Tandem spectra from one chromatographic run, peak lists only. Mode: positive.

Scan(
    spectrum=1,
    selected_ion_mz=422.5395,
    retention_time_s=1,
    mz=[112.994, 131.001, 149.012, 167.025, 267.943, 331.956, 415.961],
    intensity=[1213, 6747, 9999, 3147, 1160, 1387, 1133]
)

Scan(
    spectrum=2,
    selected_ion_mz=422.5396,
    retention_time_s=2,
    mz=[100.989, 112.991, 131.002, 149.012, 167.022, 393.970],
    intensity=[1241, 1171, 9999, 9398, 4211, 1213]
)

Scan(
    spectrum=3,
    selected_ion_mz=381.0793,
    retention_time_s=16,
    mz=[127.040, 146.022, 155.026, 156.036, 161.028, 171.041, 177.044, 191.039, 192.046, 200.044, 201.012, 201.053, 202.059, 203.052, 204.059, 205.064, 239.039, 381.080],
    intensity=[399, 525, 1030, 1164, 684, 366, 456, 1998, 851, 2368, 696, 3935, 2206, 7743, 358, 1176, 712, 9999]
)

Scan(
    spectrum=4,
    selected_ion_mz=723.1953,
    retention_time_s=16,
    mz=[381.079, 382.083, 383.081],
    intensity=[9999, 1461, 1008]
)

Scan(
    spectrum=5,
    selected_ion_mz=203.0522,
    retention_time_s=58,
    mz=[98.975, 109.028, 110.977, 121.062, 127.038, 130.999, 133.006, 149.011, 155.033, 156.037, 167.023],
    intensity=[697, 449, 541, 484, 1843, 887, 484, 1343, 9999, 1094, 1008]
)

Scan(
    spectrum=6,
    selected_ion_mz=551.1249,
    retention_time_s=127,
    mz=[135.044, 145.028, 163.038, 164.042, 231.017, 249.028, 255.017, 267.037, 273.029, 374.075, 387.060, 393.050, 405.070, 411.060, 423.080, 429.069, 430.074, 447.079],
    intensity=[616, 520, 9999, 1103, 319, 312, 206, 229, 796, 259, 256, 471, 358, 973, 256, 1401, 308, 256]
)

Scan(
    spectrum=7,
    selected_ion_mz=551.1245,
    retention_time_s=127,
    mz=[135.043, 145.028, 163.039, 164.042, 231.017, 249.029, 273.026, 369.049, 374.080, 387.059, 393.050, 405.070, 411.060, 412.065, 429.071, 447.080],
    intensity=[459, 767, 9999, 1175, 363, 273, 508, 215, 209, 214, 409, 301, 824, 218, 1240, 246]
)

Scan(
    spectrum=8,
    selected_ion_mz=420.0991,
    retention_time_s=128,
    mz=[117.035, 135.044, 145.028, 161.012, 163.039, 164.042, 185.010, 203.025, 231.016, 237.005, 249.028, 255.018, 267.040, 273.028, 317.050, 393.050, 405.072, 411.058],
    intensity=[429, 1316, 964, 286, 9999, 1482, 295, 383, 307, 267, 663, 669, 424, 1586, 284, 313, 411, 829]
)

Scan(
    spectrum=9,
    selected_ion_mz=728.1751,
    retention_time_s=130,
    mz=[163.039, 164.042, 215.052, 355.102, 356.107, 359.072, 374.076, 375.125, 377.085, 378.087, 411.063, 429.070, 585.115],
    intensity=[9999, 845, 251, 1627, 205, 224, 886, 285, 9496, 1269, 220, 349, 372]
)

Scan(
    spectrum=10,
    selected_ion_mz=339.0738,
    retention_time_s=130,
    mz=[97.030, 117.034, 135.044, 145.024, 161.012, 163.039, 164.042, 176.983, 189.006, 197.014, 212.998, 215.018, 219.016, 231.018, 237.025, 249.030, 255.017, 273.026],
    intensity=[820, 846, 2485, 891, 1177, 9999, 1307, 716, 891, 820, 735, 956, 1301, 1177, 2082, 930, 1542, 2407]
)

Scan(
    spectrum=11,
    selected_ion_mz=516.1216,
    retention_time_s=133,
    mz=[135.044, 145.028, 163.039, 164.043, 189.009, 237.005, 237.026, 249.027, 255.016, 267.039, 273.025, 307.076, 323.047, 341.055, 399.052, 411.064, 429.070],
    intensity=[533, 829, 9999, 1340, 388, 582, 542, 344, 498, 445, 1115, 375, 361, 383, 401, 489, 1027]
)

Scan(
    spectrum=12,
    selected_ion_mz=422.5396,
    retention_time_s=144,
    mz=[91.052, 112.990, 131.001, 149.012, 165.094, 167.022, 183.099],
    intensity=[1655, 2440, 4770, 9999, 2004, 4443, 2744]
)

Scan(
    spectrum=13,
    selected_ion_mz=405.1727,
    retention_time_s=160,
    mz=[85.030, 91.053, 119.049, 123.043, 127.037, 139.036, 147.043, 151.040, 152.045, 239.026, 249.027, 257.029, 267.037, 273.128, 307.104, 309.038, 395.062, 405.172],
    intensity=[133, 271, 415, 205, 114, 247, 1478, 271, 126, 119, 253, 168, 130, 206, 243, 123, 147, 9999]
)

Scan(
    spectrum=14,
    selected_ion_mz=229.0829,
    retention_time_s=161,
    mz=[90.948, 91.054, 98.974, 119.049, 120.054, 124.991, 143.000, 144.006, 147.043, 148.047, 160.982, 161.012, 170.995, 179.023, 185.011, 189.007, 203.021, 207.019],
    intensity=[428, 2362, 709, 4846, 631, 4812, 4775, 494, 9999, 871, 517, 5405, 601, 1587, 886, 554, 1015, 391]
)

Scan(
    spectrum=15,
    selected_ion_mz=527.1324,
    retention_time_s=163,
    mz=[119.048, 128.071, 147.043, 148.046, 149.050, 239.024, 249.027, 257.033, 267.039, 361.088, 369.049, 377.057, 395.060, 405.073, 413.075, 414.079],
    intensity=[1160, 278, 9999, 917, 210, 210, 405, 925, 269, 720, 287, 230, 402, 236, 1467, 462]
)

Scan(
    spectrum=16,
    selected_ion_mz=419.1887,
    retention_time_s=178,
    mz=[85.030, 97.029, 127.040, 131.001, 133.049, 145.047, 149.012, 163.061, 202.106, 203.111, 231.018, 249.023, 251.070, 279.067, 295.060, 297.069, 323.056, 419.190],
    intensity=[761, 839, 722, 852, 774, 1529, 871, 579, 2536, 761, 618, 963, 729, 618, 1412, 885, 3798, 9999]
)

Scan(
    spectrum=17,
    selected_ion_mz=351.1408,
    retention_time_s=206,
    mz=[107.048, 169.049, 170.992, 175.033, 202.105, 219.018, 225.005, 237.029, 238.048, 243.015, 261.024, 267.033, 275.094, 313.038, 331.050, 332.048, 349.059, 351.142],
    intensity=[4602, 726, 870, 1445, 1254, 900, 1505, 821, 942, 2112, 1158, 666, 792, 2369, 9999, 960, 9115, 1608]
)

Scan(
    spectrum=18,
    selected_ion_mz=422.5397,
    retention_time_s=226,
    mz=[131.001, 149.010, 167.023, 202.109],
    intensity=[9501, 9999, 2333, 2583]
)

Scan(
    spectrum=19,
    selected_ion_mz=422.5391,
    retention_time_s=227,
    mz=[127.034, 131.003, 149.011, 167.023, 216.122],
    intensity=[2025, 9999, 9999, 6347, 2124]
)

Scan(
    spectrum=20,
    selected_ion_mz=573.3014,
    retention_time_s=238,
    mz=[123.117, 145.049, 162.076, 184.075, 202.073, 202.107, 203.110, 216.128, 228.120, 360.163, 571.306, 573.296],
    intensity=[1343, 1057, 823, 1428, 434, 9999, 880, 709, 668, 474, 451, 2285]
)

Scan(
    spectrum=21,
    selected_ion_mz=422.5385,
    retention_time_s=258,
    mz=[112.992, 131.000, 149.012, 167.021, 189.009, 223.047],
    intensity=[1223, 9999, 4934, 4992, 1352, 1166]
)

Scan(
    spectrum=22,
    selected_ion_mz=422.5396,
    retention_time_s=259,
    mz=[98.976, 131.002, 149.011, 150.015, 167.022, 248.975, 272.015, 393.970],
    intensity=[1515, 7987, 9999, 1212, 5502, 1291, 1260, 2376]
)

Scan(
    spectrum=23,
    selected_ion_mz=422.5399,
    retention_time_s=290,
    mz=[131.002, 144.082, 149.012, 167.022, 223.046, 331.945, 365.107],
    intensity=[6557, 2656, 9999, 6371, 2402, 1825, 1778]
)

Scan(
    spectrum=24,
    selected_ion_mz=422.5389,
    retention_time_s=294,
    mz=[131.001, 149.010, 167.021, 203.055],
    intensity=[9999, 5131, 5966, 1710]
)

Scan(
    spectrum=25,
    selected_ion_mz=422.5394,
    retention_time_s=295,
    mz=[131.002, 149.010, 167.023, 297.990],
    intensity=[8568, 9999, 9257, 1794]
)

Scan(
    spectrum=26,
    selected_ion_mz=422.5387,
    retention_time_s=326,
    mz=[100.989, 112.990, 131.001, 134.996, 149.011, 167.023, 365.104],
    intensity=[1433, 1695, 7641, 1433, 9999, 4755, 1416]
)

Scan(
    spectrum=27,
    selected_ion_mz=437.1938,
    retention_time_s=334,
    mz=[170.998, 177.009, 189.008, 204.013, 207.015, 219.016, 237.030, 239.041, 249.029, 255.038, 257.048, 279.038, 281.052, 437.194],
    intensity=[1352, 902, 1466, 516, 546, 795, 463, 1881, 487, 534, 481, 481, 659, 9999]
)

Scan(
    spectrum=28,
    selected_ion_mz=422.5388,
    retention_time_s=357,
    mz=[98.975, 112.991, 131.000, 149.012, 167.025, 228.997, 365.101],
    intensity=[2522, 1625, 4624, 9999, 7748, 1604, 1979]
)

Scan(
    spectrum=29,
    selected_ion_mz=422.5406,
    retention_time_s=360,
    mz=[131.002, 149.012, 167.021, 223.050, 365.104],
    intensity=[6733, 9999, 3859, 1710, 2610]
)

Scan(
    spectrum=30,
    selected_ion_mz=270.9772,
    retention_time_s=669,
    mz=[132.987, 135.003, 184.975, 189.115, 203.049, 230.139],
    intensity=[2859, 9999, 588, 655, 1216, 628]
)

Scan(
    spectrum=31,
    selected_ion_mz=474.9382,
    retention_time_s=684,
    mz=[90.977, 129.987, 132.987, 135.002, 158.963, 185.045, 203.052, 226.947, 270.979, 365.107, 367.110, 473.342],
    intensity=[953, 1106, 4936, 9999, 1022, 668, 1426, 758, 1251, 3740, 536, 1503]
)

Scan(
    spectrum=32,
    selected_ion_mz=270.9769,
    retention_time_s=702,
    mz=[104.993, 115.960, 116.990, 132.987, 135.002, 184.981, 205.062, 230.140],
    intensity=[1542, 530, 640, 3874, 9999, 895, 681, 668]
)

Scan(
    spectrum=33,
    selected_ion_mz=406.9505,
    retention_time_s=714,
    mz=[90.976, 132.987, 135.003, 136.006, 184.979, 200.974, 203.052],
    intensity=[552, 2954, 9999, 1010, 951, 663, 887]
)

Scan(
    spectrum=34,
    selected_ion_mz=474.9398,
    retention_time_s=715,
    mz=[90.976, 132.986, 135.002, 136.008, 158.965, 184.979, 200.973, 202.991, 203.051, 226.952, 270.978, 365.106, 473.353],
    intensity=[440, 4228, 9999, 551, 1108, 832, 387, 382, 1345, 1166, 619, 3027, 609]
)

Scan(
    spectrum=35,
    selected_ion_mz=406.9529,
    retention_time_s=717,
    mz=[90.976, 132.987, 135.002, 137.004, 184.979, 203.049, 270.970],
    intensity=[486, 2978, 9999, 468, 1778, 579, 757]
)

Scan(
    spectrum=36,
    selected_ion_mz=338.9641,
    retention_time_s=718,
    mz=[90.978, 104.992, 116.993, 132.988, 135.002, 158.963, 184.979, 203.053, 205.070],
    intensity=[593, 504, 456, 2140, 9999, 818, 468, 1363, 759]
)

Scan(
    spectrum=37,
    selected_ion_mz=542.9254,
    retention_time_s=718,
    mz=[90.976, 132.987, 135.003, 158.964, 184.977, 185.042, 202.992, 203.052, 226.953, 242.982, 270.975, 294.974, 365.104],
    intensity=[863, 5165, 9999, 1562, 1092, 851, 454, 712, 1115, 666, 2319, 616, 3283]
)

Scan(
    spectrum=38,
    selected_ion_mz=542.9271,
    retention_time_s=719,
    mz=[132.987, 135.003, 158.964, 179.029, 184.978, 203.052, 226.950, 270.978, 365.105, 366.108],
    intensity=[4111, 9999, 1269, 548, 1463, 1817, 582, 2927, 4050, 548]
)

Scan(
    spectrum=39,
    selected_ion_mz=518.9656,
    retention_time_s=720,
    mz=[129.987, 132.985, 135.002, 179.031, 247.022, 270.979, 312.986, 315.004, 517.379],
    intensity=[1097, 1616, 9999, 1242, 801, 1071, 552, 992, 953]
)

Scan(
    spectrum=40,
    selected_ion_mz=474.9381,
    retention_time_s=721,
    mz=[90.976, 132.987, 135.002, 136.006, 158.964, 184.981, 185.042, 203.053, 226.951, 242.980, 268.962, 270.979, 365.104, 473.337],
    intensity=[966, 3176, 9999, 559, 1288, 669, 639, 1460, 710, 398, 433, 1449, 2651, 735]
)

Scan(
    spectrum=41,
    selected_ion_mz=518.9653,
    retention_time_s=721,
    mz=[132.986, 135.001, 136.005, 174.995, 179.028, 184.979, 200.972, 202.990, 203.053, 243.946, 270.977, 315.002],
    intensity=[3332, 9999, 642, 456, 1074, 804, 702, 774, 510, 456, 1543, 1243]
)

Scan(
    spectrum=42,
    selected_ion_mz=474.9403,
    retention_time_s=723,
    mz=[90.976, 132.986, 135.002, 136.005, 158.965, 184.887, 184.980, 200.973, 202.993, 203.051, 226.950, 227.048, 268.959, 270.979, 365.106, 366.108, 473.342],
    intensity=[1236, 1991, 9999, 601, 1421, 549, 665, 446, 425, 1317, 1352, 661, 330, 1090, 2335, 554, 571]
)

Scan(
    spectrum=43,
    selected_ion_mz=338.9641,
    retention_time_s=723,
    mz=[90.977, 132.986, 135.001, 158.962, 203.053, 205.065, 296.146],
    intensity=[922, 2934, 9999, 742, 1820, 904, 494]
)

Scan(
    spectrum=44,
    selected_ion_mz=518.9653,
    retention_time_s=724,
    mz=[132.987, 135.002, 136.005, 158.967, 179.029, 202.991, 247.010, 270.974, 312.985, 517.372],
    intensity=[1958, 9999, 408, 487, 1308, 565, 837, 963, 456, 707]
)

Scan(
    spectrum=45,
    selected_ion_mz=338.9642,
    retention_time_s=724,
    mz=[132.987, 135.002, 158.964, 203.054, 205.067],
    intensity=[1929, 9999, 520, 1092, 628]
)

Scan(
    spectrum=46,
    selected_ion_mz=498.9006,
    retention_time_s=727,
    mz=[90.976, 158.963, 184.981, 185.041, 203.052, 226.950, 365.106, 366.111],
    intensity=[4438, 8505, 550, 1553, 3403, 4807, 9999, 1039]
)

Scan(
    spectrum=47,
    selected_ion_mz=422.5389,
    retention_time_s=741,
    mz=[98.977, 131.001, 137.011, 149.011, 167.022, 245.940, 247.911, 264.936, 265.915, 307.935, 393.968, 413.974],
    intensity=[1933, 8627, 1127, 9999, 4814, 1075, 1498, 1114, 1537, 1626, 1063, 1344]
)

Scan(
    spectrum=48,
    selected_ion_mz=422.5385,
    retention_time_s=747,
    mz=[112.989, 131.000, 149.011, 150.017, 164.985, 167.022, 206.902, 247.911, 252.911, 265.912, 267.898, 281.920, 289.937, 393.965],
    intensity=[1274, 9999, 9262, 1376, 1019, 6889, 1032, 1032, 1019, 1910, 1044, 968, 1605, 1083]
)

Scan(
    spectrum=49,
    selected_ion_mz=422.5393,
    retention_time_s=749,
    mz=[112.993, 116.984, 130.978, 131.001, 149.012, 167.023, 289.943, 351.963, 393.967],
    intensity=[1106, 939, 849, 9999, 7387, 6069, 1296, 1017, 1418]
)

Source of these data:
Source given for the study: food metagenome
MS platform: maXis
Study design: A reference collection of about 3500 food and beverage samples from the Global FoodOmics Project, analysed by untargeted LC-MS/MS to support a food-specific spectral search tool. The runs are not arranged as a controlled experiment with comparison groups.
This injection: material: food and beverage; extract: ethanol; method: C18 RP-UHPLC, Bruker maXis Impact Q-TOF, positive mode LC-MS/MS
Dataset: Global Foodomics dataset 3500
Tags: food
Repository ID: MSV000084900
